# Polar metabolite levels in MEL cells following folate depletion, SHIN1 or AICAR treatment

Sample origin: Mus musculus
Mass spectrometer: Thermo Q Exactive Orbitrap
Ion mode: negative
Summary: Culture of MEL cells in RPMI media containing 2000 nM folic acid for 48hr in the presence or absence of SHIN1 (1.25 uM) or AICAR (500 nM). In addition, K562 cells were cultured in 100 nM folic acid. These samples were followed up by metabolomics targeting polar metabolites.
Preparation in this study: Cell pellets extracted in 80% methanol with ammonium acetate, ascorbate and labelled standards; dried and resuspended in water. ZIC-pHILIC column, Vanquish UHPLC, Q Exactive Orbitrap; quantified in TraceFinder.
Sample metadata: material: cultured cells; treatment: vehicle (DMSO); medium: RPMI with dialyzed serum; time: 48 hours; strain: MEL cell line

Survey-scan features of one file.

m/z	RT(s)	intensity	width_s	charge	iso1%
195.041	314	1.2e5	32	-	-
91.040	314	1.2e5	16	-	-
259.009	314	1.1e5	36	-	-
341.080	314	9.6e4	27	-	-
318.046	314	9.5e4	19	-	-
229.035	314	8.6e4	53	-	-
268.046	314	8.4e4	32	-	-
362.072	314	8.2e4	52	-	-
257.030	315	1.4e5	42	-	-
226.083	315	9.6e4	16	-	-
363.104	315	8.1e4	59	-	-
144.057	318	8.7e4	13	-	-
247.063	319	8.7e5	6	-	-
172.958	319	7.1e5	9	-	-
286.068	319	6.4e5	49	1	10
132.057	319	5.6e5	9	-	-
145.052	319	3.5e5	9	-	-
232.924	319	3.0e5	10	-	-
136.051	319	2.9e5	10	-	-
121.052	319	2.9e5	7	-	-
171.068	319	2.8e5	9	-	-
131.036	319	2.1e5	7	-	-
120.057	319	2.0e5	10	-	-
159.067	319	2.0e5	13	-	-
150.067	319	2.0e5	14	-	-
140.035	319	1.9e5	59	-	-
130.041	319	1.9e5	9	-	-
272.041	319	1.8e5	101	-	-
118.041	319	1.6e5	9	-	-
113.035	319	1.6e5	36	-	-
154.947	319	1.6e5	9	-	-
147.067	319	1.5e5	9	-	-
189.078	319	1.5e5	14	-	-
124.040	319	1.4e5	43	-	-
108.020	319	1.2e5	23	-	-
187.062	319	1.2e5	7	-	-
198.078	319	1.2e5	7	-	-
162.067	319	1.2e5	16	-	-
107.025	319	1.1e5	30	-	-
166.062	319	9.6e4	29	-	-
152.046	319	8.8e4	23	-	-
310.902	319	8.6e4	6	-	-
248.077	319	8.5e4	32	-	-
178.062	319	8.4e4	9	-	-
172.062	319	8.4e4	13	-	-
291.035	319	8.3e4	65	-	-
274.074	319	8.0e4	29	-	-
245.077	321	4.9e5	20	-	-
288.053	321	3.5e5	26	-	-
200.056	321	3.2e5	24	-	-
230.030	321	2.1e5	42	-	-
406.080	321	2.0e5	17	-	-
236.077	321	8.5e4	53	-	-
318.072	321	8.2e4	37	-	-
491.084	321	8.0e4	29	-	-
153.067	322	2.6e5	19	-	-
201.051	322	9.5e4	17	-	-
275.057	324	1.5e5	16	-	-
302.069	324	1.5e5	13	-	-
152.035	324	1.3e5	35	-	-
231.062	324	8.4e4	32	-	-
347.043	325	3.7e5	16	-	-
303.053	325	3.6e5	10	-	-
288.041	325	3.4e5	16	-	-
141.030	325	2.6e5	27	-	-
373.089	325	2.3e5	82	-	-
247.045	325	1.3e5	71	-	-
175.048	325	1.1e5	11	-	-
187.072	325	1.0e5	26	-	-
173.026	325	8.9e4	14	-	-
81.046	327	3.0e5	19	-	-
251.003	327	1.6e5	13	-	-
320.051	327	1.2e5	17	-	-
91.030	327	1.1e5	32	-	-
318.051	330	2.4e5	13	-	-
122.967	330	9.0e4	59	-	-
217.052	331	4.5e5	27	-	-
245.047	331	3.8e5	14	-	-
225.051	331	2.8e5	20	-	-
346.058	331	2.0e5	43	-	-
99.020	331	1.9e5	42	-	-
182.046	331	1.3e5	32	-	-
213.040	331	1.2e5	39	-	-
214.083	331	1.2e5	55	-	-
100.985	332	6.2e5	79	-	-
163.015	332	1.1e5	19	-	-
136.101	334	2.8e5	16	-	-
116.959	334	1.5e5	73	-	-
182.057	335	8.9e5	14	1	7
293.051	335	4.5e5	63	-	-
331.078	335	3.4e5	53	-	-
270.025	335	1.5e5	36	-	-
242.030	335	1.2e5	53	-	-
169.098	335	1.1e5	112	-	-
376.052	335	8.2e4	37	-	-
157.062	337	1.7e5	16	-	-
103.999	337	1.5e5	60	-	-
193.072	337	1.5e5	14	-	-
221.049	337	1.1e5	71	-	-
132.057	338	9.8e5	6	-	-
145.052	338	5.8e5	6	-	-
148.051	338	5.6e5	6	-	-
171.067	338	4.8e5	7	-	-
163.062	338	4.3e5	6	-	-
131.036	338	4.2e5	9	-	-
133.052	338	4.1e5	6	-	-
122.036	338	3.9e5	6	-	-
175.062	338	3.7e5	6	-	-
134.036	338	3.6e5	6	-	-
232.924	338	3.3e5	6	-	-
157.052	338	3.2e5	7	-	-
130.041	338	2.9e5	6	-	-
150.067	338	2.8e5	6	-	-
159.067	338	2.8e5	9	-	-
118.041	338	2.8e5	6	-	-
162.067	338	2.5e5	9	-	-
147.067	338	2.2e5	12	-	-
186.078	338	1.8e5	12	-	-
177.078	338	1.7e5	13	-	-
202.073	338	1.7e5	7	-	-
161.047	338	1.6e5	13	-	-
119.025	338	1.6e5	13	-	-
179.056	338	1.5e5	102	-	-
160.051	338	1.5e5	22	-	-
173.083	338	1.4e5	13	-	-
144.056	338	1.4e5	10	-	-
135.056	338	1.3e5	13	-	-
173.046	338	1.2e5	16	-	-
138.067	338	1.2e5	17	-	-
183.067	338	9.8e4	23	-	-
218.067	338	8.0e4	29	-	-
194.057	338	8.0e4	12	-	-
231.031	340	4.8e5	27	-	-
183.041	340	1.6e5	45	-	-
230.035	340	1.3e5	20	-	-
257.089	340	1.3e5	16	-	-
158.993	340	1.3e5	26	-	-
216.056	340	9.4e4	16	-	-
363.056	340	8.3e4	62	-	-
256.046	341	5.8e5	58	1	15
104.035	341	3.7e5	16	-	-
318.063	341	3.6e5	33	-	-
305.032	341	3.1e5	39	-	-
232.046	341	2.1e5	23	-	-
294.993	341	1.9e5	55	-	-
372.971	341	1.5e5	26	-	-
343.052	344	3.0e5	23	-	-
380.047	344	1.9e5	62	-	-
277.037	344	1.9e5	27	-	-
276.053	344	1.0e5	13	-	-
212.056	345	1.1e5	86	-	-
373.041	353	5.4e5	40	1	12
132.057	353	5.2e5	9	-	-
107.036	353	4.7e5	10	-	-
346.041	353	3.5e5	40	-	-
111.020	353	3.3e5	33	-	-
232.924	353	3.2e5	9	-	-
148.051	353	3.1e5	10	-	-
171.067	353	2.7e5	9	-	-
145.052	353	2.6e5	6	-	-
130.041	353	2.2e5	10	-	-
131.036	353	2.2e5	10	-	-
154.947	353	2.1e5	7	-	-
163.062	353	2.0e5	16	-	-
133.052	353	2.0e5	7	-	-
157.052	353	1.9e5	14	-	-
121.052	353	1.9e5	16	-	-
270.061	353	1.8e5	25	-	-
134.036	353	1.8e5	10	-	-
159.067	353	1.6e5	9	-	-
118.041	353	1.4e5	7	-	-
194.906	353	1.4e5	9	-	-
162.067	353	1.4e5	10	-	-
154.051	353	1.3e5	73	-	-
187.062	353	1.2e5	14	-	-
388.052	353	1.0e5	52	-	-
146.072	353	7.9e4	19	-	-
171.041	354	2.9e5	16	-	-
160.061	354	2.8e5	68	-	-
123.902	354	1.7e5	19	-	-
105.936	354	1.1e5	12	-	-
114.936	354	8.1e4	9	-	-
206.067	355	2.0e5	40	-	-
141.019	357	1.2e5	10	-	-
131.090	361	7.5e5	22	1	6
112.988	361	4.0e5	9	-	-
198.040	361	2.3e5	78	-	-
88.004	366	6.0e5	68	-	-
159.030	366	2.3e5	26	-	-
144.006	367	3.2e5	85	-	-
130.022	368	3.4e5	14	-	-
288.041	368	3.4e5	14	-	-
261.061	368	2.2e5	35	-	-
319.047	368	1.9e5	6	-	-
267.073	368	1.5e5	17	-	-
412.073	368	1.3e5	29	-	-
409.043	368	1.3e5	24	-	-
201.040	368	8.5e4	55	-	-
275.057	370	3.6e5	16	-	-
192.023	370	3.4e5	45	1	23
